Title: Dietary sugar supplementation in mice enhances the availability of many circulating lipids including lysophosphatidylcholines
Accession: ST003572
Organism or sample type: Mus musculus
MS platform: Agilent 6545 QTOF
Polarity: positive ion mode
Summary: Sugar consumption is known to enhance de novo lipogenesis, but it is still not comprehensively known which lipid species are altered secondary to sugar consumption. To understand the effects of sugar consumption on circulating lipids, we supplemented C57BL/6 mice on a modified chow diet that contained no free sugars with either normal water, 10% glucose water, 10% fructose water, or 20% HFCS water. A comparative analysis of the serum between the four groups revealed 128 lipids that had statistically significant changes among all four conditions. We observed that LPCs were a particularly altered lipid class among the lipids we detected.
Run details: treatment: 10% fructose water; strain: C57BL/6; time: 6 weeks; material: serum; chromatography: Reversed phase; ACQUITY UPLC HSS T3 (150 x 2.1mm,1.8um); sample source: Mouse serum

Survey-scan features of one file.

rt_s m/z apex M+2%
355 610.8 3.5e2 -
356 337.3 3.6e2 -
357 468.4 8.3e2 -
357 848.5 4.5e2 -
358 338.4 5.0e2 -
358 214.9 4.1e2 -
358 864.5 3.6e2 -
358 283.3 1.3e3 -
358 464.4 4.6e2 -
359 968.8 6.8e2 -
359 484.4 3.5e2 -
360 310.3 1.1e3 -
361 510.4 1.6e3 -
362 328.4 1.2e3 -
364 281.3 3.7e2 -
364 333.3 4.5e2 -
365 321.2 6.3e2 -
365 424.4 7.6e2 -
367 848.5 4.0e2 -
367 702.5 6.0e2 -
367 666.4 5.3e2 -
368 716.4 3.6e2 -
369 394.4 1.0e3 -
369 363.3 4.1e2 -
370 350.3 3.7e2 -
370 404.4 3.6e2 -
370 377.3 9.0e2 -
371 380.3 7.3e2 -
371 484.4 3.8e2 -
372 572.4 3.5e2 -
373 376.3 2.1e3 -
373 462.8 4.1e2 -
373 398.4 7.1e2 -
374 455.5 7.8e2 -
374 441.4 1.7e3 -
375 337.3 1.6e3 -
375 283.3 1.3e3 -
375 659.5 3.9e2 -
375 298.3 5.4e2 -
376 220.2 5.8e2 -
